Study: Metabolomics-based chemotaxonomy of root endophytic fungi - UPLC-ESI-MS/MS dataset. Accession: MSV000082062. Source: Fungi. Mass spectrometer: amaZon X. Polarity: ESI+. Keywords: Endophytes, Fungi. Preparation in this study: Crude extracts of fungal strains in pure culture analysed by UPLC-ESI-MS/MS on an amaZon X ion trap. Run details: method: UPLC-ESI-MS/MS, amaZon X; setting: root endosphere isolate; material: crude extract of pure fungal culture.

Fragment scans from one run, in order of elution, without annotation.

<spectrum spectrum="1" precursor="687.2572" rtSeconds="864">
<peaks>
  <p MZ="515.212" relInt="73"/>
  <p MZ="539.180" relInt="48"/>
  <p MZ="541.240" relInt="46"/>
  <p MZ="603.299" relInt="100"/>
  <p MZ="619.340" relInt="97"/>
  <p MZ="629.486" relInt="58"/>
  <p MZ="641.263" relInt="72"/>
  <p MZ="651.456" relInt="49"/>
  <p MZ="668.400" relInt="61"/>
  <p MZ="669.387" relInt="50"/>
</peaks>
</spectrum>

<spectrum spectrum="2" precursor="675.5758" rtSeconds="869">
<peaks>
  <p MZ="335.995" relInt="89"/>
  <p MZ="446.897" relInt="59"/>
  <p MZ="452.522" relInt="96"/>
  <p MZ="478.835" relInt="87"/>
  <p MZ="515.303" relInt="51"/>
  <p MZ="533.427" relInt="81"/>
  <p MZ="541.379" relInt="66"/>
  <p MZ="555.277" relInt="100"/>
  <p MZ="575.281" relInt="50"/>
  <p MZ="630.154" relInt="52"/>
</peaks>
</spectrum>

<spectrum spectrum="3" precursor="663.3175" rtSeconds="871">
<peaks>
  <p MZ="335.943" relInt="23"/>
  <p MZ="350.919" relInt="13"/>
  <p MZ="405.044" relInt="15"/>
  <p MZ="489.153" relInt="31"/>
  <p MZ="490.187" relInt="18"/>
  <p MZ="495.046" relInt="19"/>
  <p MZ="551.147" relInt="72"/>
  <p MZ="552.207" relInt="23"/>
  <p MZ="607.242" relInt="100"/>
  <p MZ="661.405" relInt="26"/>
</peaks>
</spectrum>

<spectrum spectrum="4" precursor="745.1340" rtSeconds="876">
<peaks>
  <p MZ="607.328" relInt="14"/>
  <p MZ="608.266" relInt="11"/>
  <p MZ="609.280" relInt="5"/>
  <p MZ="641.303" relInt="4"/>
  <p MZ="663.032" relInt="4"/>
  <p MZ="663.399" relInt="100"/>
  <p MZ="664.365" relInt="76"/>
  <p MZ="665.333" relInt="20"/>
  <p MZ="685.398" relInt="2"/>
  <p MZ="741.641" relInt="3"/>
</peaks>
</spectrum>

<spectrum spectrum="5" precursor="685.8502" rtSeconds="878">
<peaks>
  <p MZ="313.022" relInt="43"/>
  <p MZ="403.914" relInt="88"/>
  <p MZ="404.925" relInt="89"/>
  <p MZ="405.154" relInt="58"/>
  <p MZ="493.272" relInt="54"/>
  <p MZ="515.152" relInt="61"/>
  <p MZ="515.358" relInt="100"/>
  <p MZ="534.781" relInt="57"/>
  <p MZ="557.147" relInt="67"/>
  <p MZ="640.022" relInt="52"/>
</peaks>
</spectrum>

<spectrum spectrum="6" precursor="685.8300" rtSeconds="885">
<peaks>
  <p MZ="515.396" relInt="88"/>
  <p MZ="530.085" relInt="97"/>
  <p MZ="530.371" relInt="100"/>
  <p MZ="604.087" relInt="58"/>
  <p MZ="611.428" relInt="54"/>
  <p MZ="615.185" relInt="65"/>
  <p MZ="619.366" relInt="64"/>
  <p MZ="640.396" relInt="79"/>
  <p MZ="643.335" relInt="56"/>
  <p MZ="667.325" relInt="98"/>
</peaks>
</spectrum>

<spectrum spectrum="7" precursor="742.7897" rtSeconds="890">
<peaks>
  <p MZ="514.084" relInt="5"/>
  <p MZ="607.257" relInt="7"/>
  <p MZ="608.308" relInt="15"/>
  <p MZ="631.116" relInt="4"/>
  <p MZ="658.991" relInt="6"/>
  <p MZ="663.351" relInt="100"/>
  <p MZ="663.703" relInt="9"/>
  <p MZ="664.382" relInt="45"/>
  <p MZ="675.480" relInt="8"/>
  <p MZ="704.303" relInt="4"/>
</peaks>
</spectrum>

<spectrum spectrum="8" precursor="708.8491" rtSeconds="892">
<peaks>
  <p MZ="535.147" relInt="4"/>
  <p MZ="552.196" relInt="4"/>
  <p MZ="607.334" relInt="40"/>
  <p MZ="608.263" relInt="30"/>
  <p MZ="609.085" relInt="4"/>
  <p MZ="641.303" relInt="5"/>
  <p MZ="663.351" relInt="100"/>
  <p MZ="664.328" relInt="45"/>
  <p MZ="665.291" relInt="12"/>
  <p MZ="689.522" relInt="3"/>
</peaks>
</spectrum>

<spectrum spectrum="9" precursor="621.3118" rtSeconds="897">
<peaks>
  <p MZ="465.106" relInt="24"/>
  <p MZ="540.211" relInt="38"/>
  <p MZ="540.423" relInt="21"/>
  <p MZ="541.394" relInt="29"/>
  <p MZ="583.262" relInt="45"/>
  <p MZ="584.281" relInt="58"/>
  <p MZ="601.188" relInt="44"/>
  <p MZ="602.265" relInt="100"/>
  <p MZ="604.286" relInt="21"/>
  <p MZ="619.217" relInt="35"/>
</peaks>
</spectrum>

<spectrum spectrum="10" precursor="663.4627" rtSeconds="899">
<peaks>
  <p MZ="391.022" relInt="18"/>
  <p MZ="437.053" relInt="20"/>
  <p MZ="477.303" relInt="18"/>
  <p MZ="495.048" relInt="33"/>
  <p MZ="547.272" relInt="26"/>
  <p MZ="550.086" relInt="20"/>
  <p MZ="551.025" relInt="34"/>
  <p MZ="580.266" relInt="24"/>
  <p MZ="581.303" relInt="28"/>
  <p MZ="607.255" relInt="100"/>
</peaks>
</spectrum>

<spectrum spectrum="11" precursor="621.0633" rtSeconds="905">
<peaks>
  <p MZ="320.876" relInt="20"/>
  <p MZ="465.121" relInt="33"/>
  <p MZ="537.212" relInt="17"/>
  <p MZ="540.169" relInt="21"/>
  <p MZ="583.291" relInt="55"/>
  <p MZ="584.258" relInt="35"/>
  <p MZ="591.246" relInt="18"/>
  <p MZ="601.292" relInt="99"/>
  <p MZ="603.145" relInt="41"/>
  <p MZ="619.380" relInt="100"/>
</peaks>
</spectrum>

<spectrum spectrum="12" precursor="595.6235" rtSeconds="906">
<peaks>
  <p MZ="312.991" relInt="26"/>
  <p MZ="316.084" relInt="100"/>
  <p MZ="330.959" relInt="33"/>
  <p MZ="417.053" relInt="27"/>
  <p MZ="441.147" relInt="25"/>
  <p MZ="469.151" relInt="26"/>
  <p MZ="549.201" relInt="41"/>
  <p MZ="577.140" relInt="74"/>
  <p MZ="578.430" relInt="87"/>
  <p MZ="579.453" relInt="50"/>
</peaks>
</spectrum>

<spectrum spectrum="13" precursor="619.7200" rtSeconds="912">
<peaks>
  <p MZ="311.225" relInt="41"/>
  <p MZ="312.209" relInt="25"/>
  <p MZ="433.054" relInt="31"/>
  <p MZ="475.210" relInt="25"/>
  <p MZ="537.092" relInt="67"/>
  <p MZ="538.023" relInt="45"/>
  <p MZ="556.366" relInt="31"/>
  <p MZ="583.285" relInt="54"/>
  <p MZ="601.290" relInt="100"/>
  <p MZ="603.193" relInt="53"/>
</peaks>
</spectrum>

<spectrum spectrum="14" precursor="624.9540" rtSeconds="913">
<peaks>
  <p MZ="219.053" relInt="24"/>
  <p MZ="220.932" relInt="33"/>
  <p MZ="228.897" relInt="25"/>
  <p MZ="312.084" relInt="25"/>
  <p MZ="331.834" relInt="22"/>
  <p MZ="520.243" relInt="22"/>
  <p MZ="539.272" relInt="24"/>
  <p MZ="563.272" relInt="21"/>
  <p MZ="579.133" relInt="33"/>
  <p MZ="623.445" relInt="100"/>
</peaks>
</spectrum>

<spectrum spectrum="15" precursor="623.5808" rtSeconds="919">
<peaks>
  <p MZ="367.060" relInt="46"/>
  <p MZ="374.980" relInt="51"/>
  <p MZ="395.013" relInt="100"/>
  <p MZ="513.054" relInt="61"/>
  <p MZ="519.397" relInt="49"/>
  <p MZ="546.272" relInt="59"/>
  <p MZ="547.335" relInt="57"/>
  <p MZ="553.057" relInt="51"/>
  <p MZ="565.210" relInt="55"/>
  <p MZ="606.366" relInt="85"/>
</peaks>
</spectrum>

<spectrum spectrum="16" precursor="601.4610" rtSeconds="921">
<peaks>
  <p MZ="348.899" relInt="42"/>
  <p MZ="362.178" relInt="37"/>
  <p MZ="414.924" relInt="53"/>
  <p MZ="471.118" relInt="64"/>
  <p MZ="543.209" relInt="59"/>
  <p MZ="555.326" relInt="68"/>
  <p MZ="575.209" relInt="40"/>
  <p MZ="583.389" relInt="30"/>
  <p MZ="584.068" relInt="100"/>
  <p MZ="599.272" relInt="56"/>
</peaks>
</spectrum>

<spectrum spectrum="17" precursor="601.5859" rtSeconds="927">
<peaks>
  <p MZ="413.171" relInt="23"/>
  <p MZ="426.960" relInt="17"/>
  <p MZ="445.116" relInt="25"/>
  <p MZ="473.117" relInt="15"/>
  <p MZ="521.270" relInt="36"/>
  <p MZ="539.366" relInt="18"/>
  <p MZ="565.239" relInt="64"/>
  <p MZ="566.213" relInt="20"/>
  <p MZ="583.326" relInt="100"/>
  <p MZ="584.230" relInt="22"/>
</peaks>
</spectrum>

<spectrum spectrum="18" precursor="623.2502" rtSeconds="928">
<peaks>
  <p MZ="354.866" relInt="24"/>
  <p MZ="456.053" relInt="27"/>
  <p MZ="466.978" relInt="38"/>
  <p MZ="559.303" relInt="18"/>
  <p MZ="563.383" relInt="22"/>
  <p MZ="576.334" relInt="28"/>
  <p MZ="605.462" relInt="27"/>
  <p MZ="606.553" relInt="22"/>
  <p MZ="621.309" relInt="52"/>
  <p MZ="621.534" relInt="100"/>
</peaks>
</spectrum>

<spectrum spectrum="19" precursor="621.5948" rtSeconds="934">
<peaks>
  <p MZ="196.897" relInt="55"/>
  <p MZ="366.116" relInt="42"/>
  <p MZ="386.147" relInt="59"/>
  <p MZ="393.241" relInt="49"/>
  <p MZ="447.992" relInt="42"/>
  <p MZ="465.272" relInt="75"/>
  <p MZ="507.085" relInt="47"/>
  <p MZ="547.027" relInt="46"/>
  <p MZ="575.334" relInt="100"/>
  <p MZ="603.327" relInt="63"/>
</peaks>
</spectrum>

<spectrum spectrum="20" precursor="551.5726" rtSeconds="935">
<peaks>
  <p MZ="270.221" relInt="94"/>
  <p MZ="298.221" relInt="91"/>
  <p MZ="299.210" relInt="88"/>
  <p MZ="340.058" relInt="83"/>
  <p MZ="428.654" relInt="100"/>
  <p MZ="469.053" relInt="100"/>
  <p MZ="485.147" relInt="60"/>
  <p MZ="507.365" relInt="73"/>
  <p MZ="535.262" relInt="81"/>
  <p MZ="536.178" relInt="79"/>
</peaks>
</spectrum>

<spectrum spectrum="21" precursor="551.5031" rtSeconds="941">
<peaks>
  <p MZ="176.834" relInt="18"/>
  <p MZ="278.981" relInt="16"/>
  <p MZ="298.131" relInt="100"/>
  <p MZ="329.084" relInt="25"/>
  <p MZ="393.928" relInt="12"/>
  <p MZ="411.116" relInt="25"/>
  <p MZ="425.022" relInt="38"/>
  <p MZ="465.116" relInt="38"/>
  <p MZ="469.146" relInt="12"/>
  <p MZ="474.084" relInt="24"/>
</peaks>
</spectrum>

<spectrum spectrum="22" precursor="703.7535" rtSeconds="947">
<peaks>
  <p MZ="418.899" relInt="59"/>
  <p MZ="419.079" relInt="11"/>
  <p MZ="419.927" relInt="24"/>
  <p MZ="503.047" relInt="16"/>
  <p MZ="528.310" relInt="11"/>
  <p MZ="569.285" relInt="100"/>
  <p MZ="570.305" relInt="14"/>
  <p MZ="621.292" relInt="18"/>
  <p MZ="642.334" relInt="12"/>
  <p MZ="701.779" relInt="35"/>
</peaks>
</spectrum>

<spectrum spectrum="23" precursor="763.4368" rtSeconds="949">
<peaks>
  <p MZ="388.928" relInt="33"/>
  <p MZ="439.804" relInt="36"/>
  <p MZ="561.178" relInt="46"/>
  <p MZ="569.241" relInt="35"/>
  <p MZ="651.272" relInt="35"/>
  <p MZ="682.151" relInt="82"/>
  <p MZ="682.410" relInt="68"/>
  <p MZ="683.394" relInt="100"/>
  <p MZ="699.397" relInt="48"/>
  <p MZ="736.062" relInt="39"/>
</peaks>
</spectrum>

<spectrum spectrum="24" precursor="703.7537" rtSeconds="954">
<peaks>
  <p MZ="277.022" relInt="45"/>
  <p MZ="308.807" relInt="33"/>
  <p MZ="364.022" relInt="39"/>
  <p MZ="526.837" relInt="40"/>
  <p MZ="561.504" relInt="26"/>
  <p MZ="571.334" relInt="30"/>
  <p MZ="621.321" relInt="100"/>
  <p MZ="636.178" relInt="38"/>
  <p MZ="685.459" relInt="54"/>
  <p MZ="686.142" relInt="54"/>
</peaks>
</spectrum>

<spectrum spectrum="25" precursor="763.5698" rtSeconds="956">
<peaks>
  <p MZ="232.974" relInt="100"/>
  <p MZ="495.084" relInt="37"/>
  <p MZ="507.083" relInt="21"/>
  <p MZ="523.151" relInt="31"/>
  <p MZ="533.647" relInt="67"/>
  <p MZ="562.116" relInt="29"/>
  <p MZ="583.240" relInt="24"/>
  <p MZ="595.274" relInt="39"/>
  <p MZ="681.209" relInt="35"/>
  <p MZ="737.459" relInt="28"/>
</peaks>
</spectrum>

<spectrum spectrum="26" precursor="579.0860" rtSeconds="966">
<peaks>
  <p MZ="270.959" relInt="70"/>
  <p MZ="286.990" relInt="36"/>
  <p MZ="326.147" relInt="50"/>
  <p MZ="416.960" relInt="41"/>
  <p MZ="482.065" relInt="63"/>
  <p MZ="503.240" relInt="36"/>
  <p MZ="538.960" relInt="83"/>
  <p MZ="543.053" relInt="44"/>
  <p MZ="565.338" relInt="39"/>
  <p MZ="577.296" relInt="100"/>
</peaks>
</spectrum>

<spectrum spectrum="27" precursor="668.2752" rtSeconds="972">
<peaks>
  <p MZ="419.150" relInt="3"/>
  <p MZ="514.116" relInt="4"/>
  <p MZ="525.178" relInt="7"/>
  <p MZ="531.272" relInt="4"/>
  <p MZ="586.303" relInt="56"/>
  <p MZ="587.300" relInt="100"/>
  <p MZ="587.647" relInt="8"/>
  <p MZ="588.230" relInt="17"/>
  <p MZ="588.681" relInt="4"/>
  <p MZ="589.184" relInt="8"/>
</peaks>
</spectrum>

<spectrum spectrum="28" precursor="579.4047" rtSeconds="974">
<peaks>
  <p MZ="226.918" relInt="58"/>
  <p MZ="242.960" relInt="36"/>
  <p MZ="326.991" relInt="62"/>
  <p MZ="408.084" relInt="100"/>
  <p MZ="423.929" relInt="65"/>
  <p MZ="496.148" relInt="48"/>
  <p MZ="501.303" relInt="63"/>
  <p MZ="535.209" relInt="65"/>
  <p MZ="535.401" relInt="81"/>
  <p MZ="542.522" relInt="37"/>
</peaks>
</spectrum>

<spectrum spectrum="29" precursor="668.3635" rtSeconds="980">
<peaks>
  <p MZ="367.209" relInt="41"/>
  <p MZ="419.072" relInt="100"/>
  <p MZ="497.303" relInt="40"/>
  <p MZ="557.369" relInt="25"/>
  <p MZ="569.428" relInt="45"/>
  <p MZ="586.370" relInt="34"/>
  <p MZ="588.334" relInt="28"/>
  <p MZ="623.243" relInt="28"/>
  <p MZ="623.463" relInt="55"/>
  <p MZ="666.459" relInt="24"/>
</peaks>
</spectrum>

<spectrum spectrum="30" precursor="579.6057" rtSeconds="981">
<peaks>
  <p MZ="213.116" relInt="26"/>
  <p MZ="243.053" relInt="29"/>
  <p MZ="271.023" relInt="41"/>
  <p MZ="403.209" relInt="41"/>
  <p MZ="498.021" relInt="28"/>
  <p MZ="509.179" relInt="59"/>
  <p MZ="517.084" relInt="36"/>
  <p MZ="520.397" relInt="27"/>
  <p MZ="533.460" relInt="25"/>
  <p MZ="535.460" relInt="100"/>
</peaks>
</spectrum>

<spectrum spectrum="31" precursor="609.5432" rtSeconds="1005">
<peaks>
  <p MZ="223.863" relInt="41"/>
  <p MZ="226.879" relInt="100"/>
  <p MZ="228.870" relInt="35"/>
  <p MZ="427.209" relInt="39"/>
  <p MZ="435.241" relInt="58"/>
  <p MZ="510.053" relInt="40"/>
  <p MZ="525.918" relInt="59"/>
  <p MZ="527.078" relInt="58"/>
  <p MZ="544.630" relInt="52"/>
  <p MZ="607.428" relInt="37"/>
</peaks>
</spectrum>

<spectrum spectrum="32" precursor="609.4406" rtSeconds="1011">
<peaks>
  <p MZ="226.825" relInt="100"/>
  <p MZ="227.835" relInt="23"/>
  <p MZ="228.887" relInt="17"/>
  <p MZ="339.116" relInt="18"/>
  <p MZ="467.084" relInt="21"/>
  <p MZ="526.941" relInt="53"/>
  <p MZ="546.558" relInt="37"/>
  <p MZ="551.209" relInt="32"/>
  <p MZ="572.272" relInt="19"/>
  <p MZ="607.481" relInt="80"/>
</peaks>
</spectrum>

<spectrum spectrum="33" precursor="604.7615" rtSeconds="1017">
<peaks>
  <p MZ="522.053" relInt="55"/>
  <p MZ="522.999" relInt="45"/>
  <p MZ="524.110" relInt="100"/>
  <p MZ="542.133" relInt="37"/>
  <p MZ="544.838" relInt="48"/>
  <p MZ="545.130" relInt="34"/>
  <p MZ="547.094" relInt="45"/>
  <p MZ="602.358" relInt="51"/>
  <p MZ="602.624" relInt="66"/>
  <p MZ="602.953" relInt="99"/>
</peaks>
</spectrum>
